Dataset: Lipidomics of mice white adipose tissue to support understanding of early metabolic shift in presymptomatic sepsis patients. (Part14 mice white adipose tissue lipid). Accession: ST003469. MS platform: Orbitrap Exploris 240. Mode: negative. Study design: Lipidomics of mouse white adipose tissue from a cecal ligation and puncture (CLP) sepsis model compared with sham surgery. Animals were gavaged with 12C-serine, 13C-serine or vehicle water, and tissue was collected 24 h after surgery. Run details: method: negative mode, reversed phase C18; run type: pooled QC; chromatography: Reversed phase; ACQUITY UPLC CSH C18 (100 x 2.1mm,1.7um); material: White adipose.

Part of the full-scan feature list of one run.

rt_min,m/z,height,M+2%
13.51,1184.198,7.8e5,-
13.51,1183.201,6.5e5,-
13.51,1040.197,6.3e5,-
13.51,1057.090,5.5e5,-
13.51,235.926,5.3e5,-
13.51,1245.074,4.1e5,-
13.52,1086.215,5.1e5,-
13.52,1191.226,3.4e5,-
13.54,1270.227,6.9e5,-
13.54,1302.204,4.8e5,-
13.54,1012.136,4.5e5,-
13.55,1042.122,1.5e6,-
13.55,1041.123,1.0e6,-
13.55,1032.092,8.4e5,-
13.55,1051.152,6.9e5,-
13.55,1050.152,6.2e5,-
13.55,1430.115,6.1e5,-
13.55,1339.067,3.5e5,-
13.55,1379.221,3.4e5,-
13.56,833.189,3.4e6,59
13.56,1278.101,1.8e6,-
13.56,1280.099,1.2e6,-
13.56,1277.099,1.2e6,-
13.56,680.584,1.0e6,-
13.56,639.127,9.8e5,-
13.56,747.136,8.9e5,-
13.56,1428.118,6.1e5,-
13.56,850.111,5.9e5,-
13.56,1304.205,5.5e5,-
13.56,1369.152,3.6e5,-
13.56,522.084,3.3e5,-
13.57,851.109,5.9e5,-
13.57,1026.245,5.0e5,-
13.57,310.931,4.2e5,-
13.58,949.163,2.4e6,-
13.58,1120.142,1.5e6,-
13.58,1039.199,9.2e5,-
13.58,1085.203,4.5e5,-
13.59,921.150,2.4e6,-
13.59,922.151,2.2e6,53
13.59,936.203,1.0e6,-
13.59,937.201,1.0e6,-
13.59,935.203,9.4e5,-
13.59,1219.131,7.3e5,-
13.59,796.546,4.6e5,-
13.60,1071.166,3.1e6,-
13.60,936.112,1.9e6,-
13.60,1253.152,1.3e6,-
13.61,1072.167,3.4e6,48
13.61,1223.183,1.9e6,50
13.61,1254.147,1.7e6,-
13.61,995.079,1.4e6,-
13.61,567.088,1.2e6,-
13.61,778.575,1.1e6,-
13.61,849.110,9.1e5,-
13.61,1072.101,8.3e5,-
13.61,954.128,7.8e5,-
13.61,1027.259,7.6e5,-
13.62,1199.285,2.9e6,93
13.62,299.044,2.8e6,-
13.62,1221.183,2.4e6,-
13.62,203.074,1.8e6,-
13.62,227.495,1.2e6,-
13.62,201.071,1.0e6,-
13.62,1227.202,1.0e6,-
13.62,294.077,9.3e5,-
13.62,293.827,9.1e5,-
13.62,293.578,8.9e5,-
13.62,293.328,8.5e5,-
13.63,877.213,3.4e6,-
13.63,878.213,3.1e6,33
13.63,1175.112,2.5e6,-
13.63,1131.133,1.9e6,109
13.63,925.662,1.7e6,-
13.63,1228.207,1.6e6,-
13.63,803.196,9.1e5,-
13.63,1025.263,6.2e5,-
13.64,935.111,1.9e6,-
13.64,997.077,1.1e6,-
13.64,996.079,1.0e6,-
13.64,521.083,9.3e5,-
13.64,1207.272,5.9e5,-
13.64,993.650,5.8e5,-
13.65,1031.157,3.1e6,-
13.65,861.184,2.6e6,63
13.65,595.122,2.2e6,-
13.65,706.599,2.0e6,-
13.65,889.197,1.5e6,63
13.65,639.127,1.5e6,-
13.65,1272.209,1.3e6,109
13.65,789.145,9.4e5,-
13.65,790.145,8.3e5,-
13.65,835.188,7.4e5,-
13.65,949.253,6.1e5,-
13.66,937.110,1.5e6,-
13.66,834.623,1.3e6,-
13.66,859.204,1.2e6,-
13.66,1271.225,8.2e5,-
13.66,727.107,6.0e5,-
13.66,999.076,4.6e5,-
